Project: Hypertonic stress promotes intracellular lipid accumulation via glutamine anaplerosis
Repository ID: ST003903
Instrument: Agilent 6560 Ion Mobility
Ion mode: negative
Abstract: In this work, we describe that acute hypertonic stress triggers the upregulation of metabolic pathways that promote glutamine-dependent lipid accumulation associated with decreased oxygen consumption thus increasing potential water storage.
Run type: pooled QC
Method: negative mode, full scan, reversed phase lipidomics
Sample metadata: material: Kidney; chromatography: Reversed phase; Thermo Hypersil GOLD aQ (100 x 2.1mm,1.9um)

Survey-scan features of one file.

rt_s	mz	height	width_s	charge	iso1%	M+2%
735	732.5035	3.1e4	5	-	-	-
736	836.5806	1.1e5	8	1	49	-
736	819.5371	4.5e4	15	1	47	21
737	722.5092	9.3e4	17	1	49	13
737	894.5482	3.9e4	8	-	-	-
738	750.5302	2.6e6	7	1	43	11
738	826.5613	2.4e6	7	1	48	14
738	1532.0920	5.7e4	6	1	90	-
738	818.5188	4.0e4	7	-	-	-
738	1456.0634	3.3e4	6	1	81	39
739	852.5769	9.3e5	10	1	52	15
739	1558.1064	9.5e4	7	1	96	-
739	1591.0821	2.7e4	7	1	97	-
740	878.5914	1.2e5	10	1	54	20
740	1482.0797	1.1e5	5	1	92	43
740	844.5333	7.9e4	9	-	-	-
741	776.5457	7.6e6	9	1	42	11
741	1508.0915	2.1e5	7	1	94	44
741	1584.1203	5.5e4	8	1	97	-
741	663.5357	4.8e4	8	1	49	15
741	1529.1251	3.4e4	6	1	92	-
742	738.5088	8.4e5	7	1	47	-
742	799.5500	4.3e5	20	-	-	-
742	1453.1089	5.1e4	8	1	93	47
742	1470.0553	4.9e4	6	1	93	-
742	708.4981	3.2e4	7	1	46	14
743	1479.1112	3.2e5	7	1	89	44
743	815.5543	6.8e4	10	1	46	16
743	1441.0738	4.3e4	6	1	87	46
743	1555.1398	2.9e4	8	1	97	56
744	747.5664	6.7e6	9	1	45	10
744	1450.1296	1.8e5	7	1	91	43
744	687.5449	1.1e5	9	-	-	-
744	809.5186	5.2e4	9	1	58	-
744	1496.0636	3.8e4	17	1	92	-
745	911.5656	2.0e5	9	1	56	17
745	834.5644	1.4e5	9	-	-	-
745	1617.0951	8.3e4	10	1	96	-
745	825.5667	6.4e4	15	-	-	-
745	1467.0885	4.1e4	8	1	86	45
746	885.5509	7.1e6	7	1	50	14
746	688.4932	3.8e5	9	1	40	10
746	1505.1231	1.5e5	7	1	89	44
746	1588.1159	1.3e5	7	1	96	51
746	1485.1994	6.6e4	6	1	92	44
747	782.6391	1.5e6	9	1	47	12
747	764.5248	7.4e5	10	1	47	14
747	1643.1098	7.3e4	8	1	104	53
747	781.6321	6.1e4	9	-	-	-
747	1514.1823	4.4e4	12	1	93	48
747	787.5527	4.1e4	20	-	-	-
747	1623.1866	3.6e4	6	1	100	54
747	953.5372	2.8e4	8	1	51	18
748	835.5366	1.1e6	9	1	46	13
748	1449.0794	6.1e4	7	-	-	-
748	860.5765	4.7e4	10	-	-	-
748	1540.1955	4.4e4	9	1	91	46
749	744.5636	1.8e5	8	1	46	-
749	1633.0699	3.0e4	6	1	104	60
749	1484.1511	2.8e4	7	-	-	-
750	746.5145	2.5e6	8	-	-	-
751	1478.0605	9.9e4	8	-	-	-
752	1504.0751	9.1e4	10	1	125	-
753	861.5514	1.5e6	13	1	49	14
753	772.5299	7.7e5	9	-	-	-
753	716.5194	1.1e5	25	1	30	12
753	1593.0970	5.6e4	11	1	105	-
754	747.5206	2.5e6	11	-	-	-
754	568.4953	2.0e5	7	1	38	8
754	1534.1060	1.8e5	17	1	95	46
754	1619.1065	5.1e4	19	1	88	-
754	1530.0901	3.3e4	9	1	131	-
755	1446.0543	3.9e4	15	1	98	48
756	802.5614	4.8e6	20	1	46	12
756	1560.1211	1.0e5	11	1	100	49
757	784.5447	4.8e4	9	1	48	-
757	1595.1373	4.3e4	7	1	58	-
757	814.5633	3.8e4	13	-	-	-
757	1568.1201	2.8e4	15	1	92	-
757	794.5362	2.7e4	12	1	44	-
758	836.5817	8.5e5	15	1	51	-
758	1507.0935	6.0e4	10	-	-	-
758	870.5486	5.9e4	22	-	-	-
758	1586.1336	3.4e4	14	1	98	-
758	677.5518	3.2e4	9	1	48	-
760	714.5090	6.4e5	18	1	47	-
760	1532.1039	4.8e4	16	1	69	-
760	840.5780	3.5e4	16	-	-	-
761	773.5355	9.4e5	13	1	77	-
761	862.5840	4.6e5	8	1	50	15
761	696.4979	3.2e5	8	1	44	-
761	165.0409	9.4e4	7	1	16	8
761	313.0783	5.7e4	7	1	32	21
762	239.0596	6.9e4	7	1	21	15
763	873.5507	2.5e5	8	1	51	16
764	828.5769	1.2e6	15	1	48	14
764	897.5798	3.0e4	10	1	47	66
765	760.5284	7.6e5	30	1	46	13
766	845.5526	7.3e4	19	1	49	17
767	810.5648	9.0e5	6	1	49	-
767	786.5450	2.9e5	7	1	47	-
767	911.5657	4.7e4	8	1	55	-
769	1514.1182	4.2e4	12	1	79	-
769	1529.1464	3.5e4	16	-	-	-
769	1563.1631	3.4e4	8	1	97	-
770	752.5291	4.9e4	13	-	-	-
771	722.5141	6.2e6	7	1	44	-
771	1475.1183	4.1e5	7	1	87	42
771	750.5797	1.5e5	4	-	-	-
771	1446.0323	1.2e5	7	1	94	45
771	1472.0484	1.0e5	7	1	95	-
771	865.5935	8.2e4	10	1	58	-
771	1555.1639	5.1e4	12	1	89	52
771	1498.0658	3.5e4	11	1	98	-
772	797.6056	9.1e6	10	1	43	11
772	748.5298	2.6e6	12	1	47	-
772	796.5987	4.6e5	10	-	-	-
772	1550.2094	3.2e5	8	1	86	40
772	1501.1337	1.7e5	9	1	92	46
772	737.5827	6.5e4	10	1	45	13
772	1581.1735	3.6e4	19	1	94	52
772	1549.2006	3.5e4	8	-	-	-
773	775.5483	3.0e5	22	-	-	-
773	734.5343	1.2e5	11	1	49	-
773	1513.1256	3.3e4	14	-	-	-
774	709.5524	3.6e5	8	1	41	10
774	1640.1672	3.3e4	10	1	94	49
776	801.5661	3.2e5	16	-	-	-
776	702.5086	5.3e4	9	1	40	11
776	1614.1504	5.0e4	8	1	91	46
776	1543.1477	4.3e4	13	-	-	-
776	1504.1448	3.9e4	17	-	-	-
777	861.5508	1.8e6	8	1	48	14
777	790.5565	5.8e5	13	1	48	-
777	878.5918	2.4e5	9	1	56	-
777	871.5706	1.5e5	9	1	52	-
777	663.5735	6.0e4	8	1	50	-
777	849.5534	3.3e4	9	1	55	-
777	1425.0967	2.9e4	8	1	82	-
778	672.4981	6.1e5	9	1	43	-
778	786.5325	2.5e5	26	1	48	-
778	1565.1829	4.3e4	8	1	93	51
778	1591.1988	3.3e4	9	1	96	50
778	1516.1120	3.2e4	9	1	94	-
778	904.6063	3.1e4	10	1	58	-
779	816.5767	3.2e5	14	1	49	15
779	1544.1467	4.3e4	14	1	75	-
780	812.5819	2.0e6	8	1	48	14
780	750.5445	1.2e6	12	1	44	13
780	724.5291	1.1e6	7	1	44	11
780	728.5251	6.7e4	19	1	49	15
780	591.5722	6.2e4	27	1	43	21
780	1518.1224	5.2e4	8	1	90	52
781	838.5976	1.7e6	10	1	52	15
781	864.6120	3.0e5	9	1	58	18
781	795.5313	6.2e4	8	1	52	-
781	1492.1064	3.6e4	8	1	93	62
781	1606.1712	3.0e4	7	1	105	69
782	821.5524	9.0e4	12	1	49	16
782	648.4973	3.2e4	7	1	38	67
782	906.5875	2.7e4	11	1	52	-
783	1442.0914	2.7e4	10	1	76	45
784	582.5112	2.9e6	7	1	37	8
784	736.5504	9.4e5	10	1	41	11
784	913.5813	2.3e5	10	1	54	17
784	786.5593	1.9e5	15	-	-	-
784	536.5052	1.9e5	7	1	36	8
784	847.5703	1.1e5	12	1	52	19
784	1531.1479	3.2e4	9	1	54	-
785	674.5123	2.4e5	9	1	40	14
785	599.5008	5.5e4	8	1	45	-
785	572.4818	3.8e4	8	1	38	34
785	165.0195	3.6e4	17	-	-	-
786	827.5831	4.8e4	21	-	-	-
787	740.5242	3.9e5	9	1	48	-
787	700.5273	1.6e5	15	-	-	-
787	608.5266	3.7e4	10	1	45	-
787	1579.1160	2.8e4	8	1	96	-
788	887.5663	5.4e6	7	1	51	15
788	698.5135	3.7e5	18	1	45	-
788	710.5138	9.4e4	8	1	44	-
788	1605.1304	8.4e4	8	1	96	50
788	1671.1403	2.8e4	7	1	89	59
789	955.5528	7.1e4	8	1	47	17
791	581.5262	6.3e4	13	-	-	-
791	621.5827	6.1e4	14	1	42	14
791	874.5847	2.7e4	22	-	-	-
791	832.5736	2.6e4	8	1	45	-
792	666.5098	3.1e4	23	1	54	-
793	701.5286	8.3e4	14	1	63	24
793	1410.8465	6.7e4	7	1	75	35
794	880.6074	3.6e5	7	1	55	17
794	792.5555	2.7e5	7	1	48	18
794	875.5667	1.1e5	7	1	52	15
794	1480.1285	6.2e4	13	1	87	-
794	842.5927	5.5e4	17	1	49	22
794	1436.8616	3.0e4	8	1	82	39
795	762.5661	3.5e6	15	1	45	11
795	854.5925	1.2e6	7	1	49	15
795	788.5818	1.1e6	10	1	48	15
795	834.5283	5.2e4	7	-	-	-
795	1572.1548	4.5e4	7	1	95	71
795	1506.1418	3.7e4	10	1	91	-
795	826.5948	3.7e4	10	-	-	-
795	1598.1658	2.9e4	10	1	99	56
796	766.5400	4.3e6	7	1	46	12
796	733.5472	1.9e5	6	1	46	13
796	1484.1045	1.2e5	6	1	90	48
796	1534.0936	6.3e4	5	1	101	-
796	1510.1188	5.2e4	8	1	93	-
796	837.5516	5.1e4	6	-	-	-
796	1576.1376	4.1e4	5	1	100	61
796	800.5775	4.0e4	7	-	-	-
797	759.5627	7.0e4	9	-	-	-
797	1614.1668	5.5e4	6	1	98	-
797	1496.1222	3.4e4	7	1	93	53
798	778.5612	1.4e6	8	1	44	12
798	1526.1166	2.8e5	6	1	93	47
798	1522.1411	1.9e5	6	1	89	44
798	1548.1558	9.9e4	8	1	96	48
798	1552.1312	5.7e4	8	1	96	52
798	901.5813	5.3e4	9	1	49	20
798	1500.1003	4.0e4	6	1	93	-
799	1538.1365	1.7e5	8	1	92	47
799	872.5634	9.0e4	14	-	-	-
799	873.5779	5.9e4	23	-	-	-
801	804.5776	1.4e7	12	1	48	12
801	863.5663	1.0e6	9	1	49	14
801	1564.1538	9.1e5	9	1	97	49
801	1623.1415	7.2e4	9	1	99	52
803	716.5242	2.3e6	8	1	42	10
803	774.5449	4.3e5	8	-	-	-
803	1476.1004	2.6e5	7	1	91	45
804	1590.1688	5.2e5	9	1	98	51
804	239.0597	6.6e4	5	1	23	12
804	584.5260	5.8e4	7	1	40	-
804	1535.1329	4.9e4	8	-	-	-
804	1460.0859	2.8e4	12	1	90	45
805	1502.1155	2.5e5	9	1	95	45
805	1649.1561	4.5e4	9	1	95	50
805	165.0404	4.1e4	6	-	-	-
806	830.5924	6.4e6	10	1	48	13
806	742.5399	1.9e6	8	1	44	15
806	775.5507	5.4e5	9	-	-	-
806	1616.1828	1.5e5	8	1	97	50
806	1529.1335	9.7e4	8	1	52	21
806	686.5133	4.7e4	7	1	44	-
806	1561.1543	3.0e4	9	-	-	-
807	775.5920	3.3e5	8	-	-	-
807	898.5790	6.0e4	23	1	58	22
807	664.5132	5.9e4	10	1	38	-
808	1327.0770	8.1e4	8	-	-	-
808	1536.1394	6.3e4	10	-	-	-
809	801.6076	6.6e4	7	1	48	17
809	1326.0722	2.8e4	9	-	-	-
810	1356.1033	4.9e5	9	1	88	41
810	1294.0666	4.0e5	8	1	86	38
810	1318.0665	2.9e4	10	1	98	102
811	1382.1191	6.0e5	9	1	88	41
811	1302.0720	3.7e5	8	1	87	42
811	1268.0508	2.6e5	8	1	83	35
811	1314.0907	2.8e4	9	1	87	43
812	597.5320	2.3e7	11	1	27	4
812	550.5212	3.7e6	11	1	37	7
812	1328.0863	1.7e5	9	1	80	49
812	1148.0527	1.0e5	7	1	81	35
813	596.5319	2.5e7	15	-	-	-
813	586.4973	1.8e5	14	1	40	36
813	248.9726	1.6e5	7	-	-	-
813	860.7709	2.6e4	7	1	56	32
814	1276.0560	3.8e5	6	1	91	41
814	613.5163	1.7e5	15	1	44	10
814	1408.1327	4.3e4	9	1	97	45
814	1366.1208	4.0e4	9	1	76	38
815	724.5293	8.3e5	8	1	45	-
816	801.5761	1.5e5	9	1	57	-
816	1305.0862	8.9e4	11	1	46	20
816	1340.0842	5.3e4	11	1	83	40
817	864.6100	1.6e5	13	1	53	-
817	792.5650	9.0e4	13	1	47	-
817	165.0194	6.4e4	37	-	-	-
817	873.5826	6.1e4	10	1	48	18
818	889.5818	9.3e5	10	1	50	16
818	812.5758	1.6e5	10	1	47	-
818	827.5928	3.3e4	11	-	-	-
819	880.6064	3.9e4	9	1	57	-
819	1548.1337	3.6e4	13	1	81	-
819	746.5391	2.7e4	35	-	-	-
820	1574.1459	4.2e4	13	1	91	-
821	776.5668	6.3e5	10	1	52	-
821	810.5277	5.9e4	22	1	53	-
822	788.5469	2.0e6	17	1	44	13
822	1537.1410	5.2e4	12	-	-	-
822	803.5883	5.0e4	23	-	-	-
822	747.5600	4.0e4	9	-	-	-
822	750.5454	2.6e6	7	1	47	-
822	915.5966	1.2e5	9	1	57	18
822	1540.1011	4.6e4	6	1	96	63
822	1562.1555	3.3e4	25	1	89	-
824	768.5552	5.9e5	10	1	50	-
824	818.5334	5.1e4	7	1	53	-
824	1520.1222	2.8e4	12	1	86	-
824	529.4628	2.8e4	6	1	44	-
824	1546.1490	2.7e4	9	1	95	-
825	801.6041	3.5e4	8	-	-	-
826	840.6131	8.0e5	11	1	51	15
826	738.5447	1.5e5	7	1	48	-
826	856.6080	8.1e5	16	1	52	16
826	838.5970	2.0e5	20	1	54	-
827	814.5973	7.5e5	19	1	48	-
827	730.5400	3.0e5	8	1	43	11
827	779.5764	1.4e5	17	1	32	9
828	756.5558	5.4e4	15	1	45	-
828	707.6561	3.9e4	18	1	46	-
828	674.5131	3.7e4	8	1	43	-
828	1452.0793	2.9e4	8	1	91	-
829	1252.0560	8.0e4	7	1	81	37
829	1490.0807	6.7e4	8	1	96	48
829	1512.1351	6.1e4	13	1	94	-
829	1460.1056	3.8e4	9	1	88	44
830	700.5297	7.0e6	8	1	41	-
830	1402.0640	1.9e5	6	1	91	43
830	1486.1203	6.1e4	9	1	98	51
830	1454.0937	5.9e4	7	1	94	47
830	1496.1310	5.6e4	11	1	92	-
830	849.5846	5.0e4	12	1	53	20
830	1539.1508	2.7e4	25	-	-	-
830	1480.1103	2.6e4	10	1	83	-
831	794.5708	4.4e5	9	1	49	15
831	1428.0792	1.1e5	7	1	90	47
832	726.5451	1.9e6	10	1	44	-
832	1474.1246	3.2e4	10	1	94	56
832	1522.1431	3.0e4	20	1	91	-
833	818.5926	5.2e5	10	1	49	15
833	1444.1087	7.0e4	7	1	89	-
833	1470.1194	6.2e4	12	1	92	-
833	740.5592	5.9e4	9	1	49	-
833	1418.0939	2.9e4	7	1	92	-
834	844.6076	1.9e5	12	1	56	16
834	875.6013	4.7e4	13	1	54	-
834	766.5686	3.3e4	7	1	48	-
834	1431.0947	3.0e4	11	-	-	-
835	762.5666	9.1e5	10	1	46	-
835	866.6282	2.6e5	10	1	52	17
835	676.5291	7.0e4	8	1	44	15
836	788.5765	2.3e6	10	1	47	-
836	768.5557	1.3e6	8	1	47	13
836	610.5422	3.8e5	7	1	39	10
836	882.6227	1.9e5	15	1	57	18
836	1446.1231	5.8e4	14	1	79	-
836	1532.1467	3.4e4	9	1	93	-
836	836.5429	2.7e4	8	1	58	-
837	702.5441	1.6e6	9	1	40	10
837	728.5598	9.1e5	10	1	42	13
837	633.6192	1.0e5	12	1	48	17
837	636.5578	7.8e4	7	1	43	12
837	703.6592	5.0e4	11	1	39	-
838	1464.8940	2.4e5	8	1	85	41
838	1514.1450	3.4e4	17	1	79	-
839	1438.8784	2.7e5	7	1	82	37
839	828.6123	8.3e4	9	1	51	-
839	777.5655	6.3e4	7	-	-	-
839	860.6002	3.8e4	12	1	50	-
840	862.6086	4.8e4	7	1	58	-
841	239.0596	1.1e5	6	1	21	12
841	888.6240	8.9e4	11	1	64	27
841	1535.1686	6.4e4	10	-	-	-
841	313.0785	5.7e4	6	1	28	15
841	1448.1382	5.5e4	10	1	85	38
841	165.0404	4.8e4	6	-	-	-
841	1560.1823	3.3e4	26	1	101	-
842	527.4473	8.3e4	7	1	44	10
842	1602.2004	3.5e4	8	1	96	66
842	731.5765	3.3e4	12	-	-	-
843	764.5820	2.4e6	10	1	44	12
843	1472.1354	5.5e4	18	1	88	100
843	1484.1599	3.3e4	8	1	77	43
844	1536.1933	3.1e5	9	1	90	44
844	1510.1778	1.8e5	8	1	91	45
844	832.5810	4.1e4	7	1	50	-
845	790.5979	8.3e6	12	1	44	12
845	761.5794	9.4e5	7	-	-	-
845	858.5909	1.3e5	7	1	46	-
845	1562.2072	8.6e4	11	1	90	48
845	1507.1729	5.8e4	6	1	123	77
846	891.5974	8.0e4	12	1	49	16
847	816.6133	1.2e6	18	1	48	15
847	787.5945	3.0e5	8	-	-	-
847	663.6296	7.3e4	11	1	49	15
847	782.5715	7.2e4	9	1	50	16
848	752.5608	8.4e5	9	1	47	-
848	1498.1474	6.8e4	11	1	95	67
848	1524.1623	3.2e4	14	1	88	62
849	609.5581	1.1e5	9	1	43	12
849	1488.1447	2.6e4	7	1	80	-
850	1490.1424	5.2e5	6	1	92	45
850	812.5429	1.4e5	7	1	46	-
850	1464.1363	8.3e4	7	1	87	41
851	744.5562	9.2e6	7	1	45	11
851	1516.1653	1.1e5	8	1	95	49
